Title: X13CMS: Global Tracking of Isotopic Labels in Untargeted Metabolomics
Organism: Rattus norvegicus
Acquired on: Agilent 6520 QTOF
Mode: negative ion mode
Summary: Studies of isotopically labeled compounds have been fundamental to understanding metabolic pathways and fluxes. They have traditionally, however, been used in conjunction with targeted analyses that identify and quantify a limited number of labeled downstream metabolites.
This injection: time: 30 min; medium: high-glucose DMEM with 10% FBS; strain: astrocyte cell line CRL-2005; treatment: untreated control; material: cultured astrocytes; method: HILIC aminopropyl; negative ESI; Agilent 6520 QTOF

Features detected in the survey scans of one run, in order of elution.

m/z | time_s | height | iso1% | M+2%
1353.957 | 985 | 2.6e3 | - | -
884.472 | 986 | 2.7e3 | - | -
556.011 | 987 | 3.5e3 | - | -
1050.490 | 988 | 2.9e3 | - | -
1283.465 | 988 | 2.7e3 | - | -
1433.967 | 989 | 2.7e3 | - | -
1074.023 | 989 | 2.6e3 | - | -
1185.498 | 989 | 2.5e3 | - | -
968.488 | 989 | 2.7e3 | - | -
745.044 | 990 | 5.1e3 | - | -
815.501 | 990 | 3.7e3 | - | -
392.006 | 990 | 3.0e3 | - | -
1160.469 | 990 | 2.9e3 | - | -
1435.959 | 990 | 2.6e3 | - | -
252.045 | 991 | 6.7e3 | - | -
720.006 | 991 | 4.7e3 | - | -
1187.968 | 991 | 3.0e3 | - | -
1325.972 | 991 | 2.8e3 | - | -
1339.976 | 991 | 2.7e3 | - | -
1268.985 | 991 | 2.6e3 | - | -
1259.978 | 991 | 2.5e3 | - | -
1283.477 | 991 | 2.5e3 | - | -
1105.986 | 991 | 2.5e3 | - | -
474.008 | 992 | 3.5e3 | - | -
1067.998 | 992 | 3.3e3 | - | -
1104.012 | 992 | 3.1e3 | - | -
1336.477 | 992 | 2.8e3 | - | -
1046.025 | 992 | 2.6e3 | - | -
964.025 | 993 | 3.3e3 | - | -
334.048 | 994 | 1.4e4 | - | -
581.044 | 994 | 4.5e3 | - | -
638.012 | 994 | 4.3e3 | - | -
1143.989 | 994 | 2.7e3 | - | -
963.029 | 995 | 3.0e3 | - | -
1212.474 | 995 | 2.4e3 | - | -
145.998 | 996 | 3.4e3 | - | -
722.003 | 996 | 2.9e3 | - | -
1307.513 | 996 | 2.5e3 | - | -
663.051 | 997 | 4.4e3 | - | -
1130.473 | 997 | 2.6e3 | - | -
1202.969 | 998 | 2.9e3 | - | -
1214.490 | 998 | 2.7e3 | - | -
1265.498 | 998 | 2.7e3 | - | -
1279.985 | 998 | 2.7e3 | - | -
413.168 | 1000 | 9.0e3 | - | -
739.994 | 1000 | 3.4e3 | - | -
803.990 | 1000 | 3.3e3 | - | -
1025.988 | 1000 | 2.6e3 | - | -
1132.489 | 1001 | 2.8e3 | - | -
1207.992 | 1001 | 2.8e3 | - | -
1285.973 | 1001 | 2.6e3 | - | -
1255.489 | 1001 | 2.5e3 | - | -
754.077 | 1002 | 6.7e3 | - | -
967.480 | 1002 | 4.0e3 | - | -
1038.473 | 1002 | 2.6e3 | - | -
1354.962 | 1002 | 2.5e3 | - | -
858.049 | 1003 | 6.4e3 | - | -
939.504 | 1003 | 3.0e3 | - | -
263.068 | 1004 | 5.5e3 | - | -
1022.025 | 1004 | 3.4e3 | - | -
898.501 | 1004 | 2.9e3 | - | -
1266.483 | 1004 | 2.6e3 | - | -
1301.960 | 1004 | 2.8e3 | - | -
181.068 | 1005 | 1.2e4 | - | -
776.058 | 1005 | 1.1e4 | 32 | -
963.011 | 1005 | 3.2e3 | - | -
857.500 | 1005 | 2.8e3 | - | -
730.032 | 1005 | 2.8e3 | - | -
672.078 | 1006 | 9.1e3 | - | -
786.004 | 1006 | 3.2e3 | - | -
972.978 | 1006 | 2.6e3 | - | -
648.032 | 1006 | 2.6e3 | - | -
366.052 | 1007 | 1.2e4 | - | -
774.500 | 1007 | 3.2e3 | - | -
1242.462 | 1007 | 2.9e3 | - | -
1284.456 | 1007 | 2.7e3 | - | -
1365.963 | 1007 | 2.6e3 | - | -
836.081 | 1008 | 7.5e3 | 40 | -
918.055 | 1008 | 2.9e3 | - | -
1161.980 | 1008 | 2.8e3 | - | -
1183.492 | 1008 | 2.7e3 | - | -
720.971 | 1008 | 2.6e3 | - | -
1202.469 | 1008 | 2.6e3 | - | -
1435.950 | 1008 | 2.4e3 | - | -
956.472 | 1008 | 2.4e3 | - | -
426.073 | 1009 | 1.2e4 | - | -
834.002 | 1009 | 4.3e3 | - | -
1243.978 | 1009 | 3.1e3 | - | -
927.488 | 1009 | 2.9e3 | - | -
815.999 | 1009 | 2.8e3 | - | -
1089.474 | 1009 | 2.6e3 | - | -
1154.505 | 1009 | 2.6e3 | - | -
997.468 | 1009 | 2.6e3 | - | -
916.000 | 1010 | 4.0e3 | - | -
673.077 | 1010 | 2.7e3 | - | -
1499.953 | 1010 | 2.7e3 | - | -
1231.969 | 1010 | 2.6e3 | - | -
508.074 | 1011 | 8.1e3 | - | -
590.076 | 1011 | 7.7e3 | - | -
997.997 | 1011 | 3.3e3 | - | -
1078.458 | 1011 | 3.0e3 | 91 | -
886.489 | 1011 | 2.9e3 | - | -
745.024 | 1012 | 3.6e3 | - | -
1079.989 | 1012 | 3.3e3 | - | -
1406.957 | 1012 | 3.2e3 | - | -
424.009 | 1012 | 2.8e3 | - | -
344.071 | 1013 | 1.2e4 | - | -
238.024 | 1013 | 4.5e3 | - | -
588.007 | 1013 | 3.9e3 | - | -
202.047 | 1013 | 3.3e3 | - | -
1037.961 | 1013 | 3.0e3 | - | -
718.033 | 1013 | 2.7e3 | - | -
1219.953 | 1013 | 2.4e3 | - | -
284.049 | 1014 | 9.0e3 | - | -
695.059 | 1014 | 4.3e3 | - | -
1363.942 | 1014 | 2.8e3 | - | -
1119.461 | 1014 | 2.6e3 | 87 | -
1359.972 | 1014 | 2.6e3 | - | -
1329.969 | 1014 | 2.6e3 | - | -
752.008 | 1015 | 4.6e3 | - | -
506.007 | 1015 | 3.4e3 | - | -
803.475 | 1015 | 3.3e3 | - | -
337.233 | 1015 | 2.9e3 | - | -
832.463 | 1015 | 2.6e3 | - | -
1255.969 | 1015 | 2.5e3 | - | -
670.010 | 1016 | 4.7e3 | - | -
885.478 | 1016 | 4.2e3 | - | -
939.501 | 1016 | 3.1e3 | - | -
1434.932 | 1016 | 2.8e3 | - | -
890.950 | 1016 | 2.7e3 | - | -
809.006 | 1016 | 2.7e3 | - | -
1289.976 | 1016 | 2.6e3 | - | -
566.033 | 1016 | 2.5e3 | - | -
410.985 | 1017 | 4.3e3 | - | -
1475.931 | 1017 | 2.6e3 | - | -
1149.978 | 1017 | 2.5e3 | - | -
972.956 | 1017 | 2.5e3 | - | -
1003.001 | 1018 | 2.8e3 | - | -
1247.974 | 1018 | 2.6e3 | - | -
1254.472 | 1019 | 3.0e3 | - | -
1283.460 | 1019 | 2.7e3 | - | -
1394.931 | 1019 | 2.9e3 | - | -
1296.955 | 1019 | 2.5e3 | - | -
1365.942 | 1020 | 2.7e3 | - | -
920.996 | 1020 | 2.5e3 | - | -
1488.942 | 1020 | 2.5e3 | - | -
726.928 | 1021 | 3.3e3 | - | -
1195.972 | 1021 | 2.6e3 | - | -
1038.474 | 1021 | 2.5e3 | - | -
838.996 | 1021 | 2.5e3 | - | -
1435.938 | 1021 | 2.5e3 | 98 | -
1257.956 | 1021 | 2.5e3 | - | -
1242.450 | 1022 | 2.8e3 | - | -
353.147 | 1023 | 1.1e4 | - | -
785.994 | 1023 | 3.2e3 | - | -
1352.944 | 1023 | 3.2e3 | - | -
1452.948 | 1023 | 2.8e3 | - | -
1067.980 | 1023 | 2.7e3 | - | -
1370.966 | 1023 | 2.7e3 | - | -
891.001 | 1023 | 2.4e3 | - | -
915.469 | 1023 | 2.4e3 | 135 | -
926.479 | 1024 | 4.0e3 | - | -
844.482 | 1024 | 3.8e3 | 61 | -
990.998 | 1024 | 3.7e3 | - | -
1322.946 | 1024 | 3.5e3 | - | -
1235.978 | 1024 | 3.1e3 | - | -
1172.471 | 1024 | 2.7e3 | - | -
1487.942 | 1024 | 2.5e3 | - | -
1305.963 | 1025 | 3.2e3 | - | -
126.004 | 1025 | 3.0e3 | - | -
1284.951 | 1025 | 2.6e3 | - | -
435.149 | 1026 | 8.0e3 | - | -
890.924 | 1026 | 3.6e3 | - | -
914.464 | 1026 | 3.1e3 | - | -
1422.930 | 1026 | 2.6e3 | - | -
591.021 | 1027 | 3.2e3 | - | -
979.976 | 1027 | 3.2e3 | - | -
1288.972 | 1027 | 3.1e3 | - | -
962.991 | 1027 | 2.8e3 | - | -
1436.931 | 1027 | 2.4e3 | - | -
1259.936 | 1027 | 2.4e3 | - | -
669.999 | 1028 | 3.7e3 | - | -
1160.461 | 1028 | 2.7e3 | - | -
1044.974 | 1028 | 2.5e3 | - | -
427.986 | 1028 | 2.4e3 | - | -
389.120 | 1029 | 7.0e3 | - | -
862.012 | 1029 | 4.5e3 | - | -
881.007 | 1029 | 3.4e3 | - | -
1090.957 | 1029 | 3.1e3 | - | -
897.979 | 1029 | 2.9e3 | - | -
833.980 | 1030 | 3.6e3 | - | -
517.152 | 1030 | 3.0e3 | - | -
1243.956 | 1030 | 2.8e3 | - | -
1276.952 | 1030 | 2.7e3 | - | -
1375.943 | 1030 | 2.6e3 | - | -
1301.929 | 1030 | 2.6e3 | - | -
1358.952 | 1030 | 2.5e3 | - | -
702.986 | 1030 | 2.4e3 | - | -
1037.946 | 1031 | 3.5e3 | - | -
940.009 | 1031 | 3.2e3 | - | -
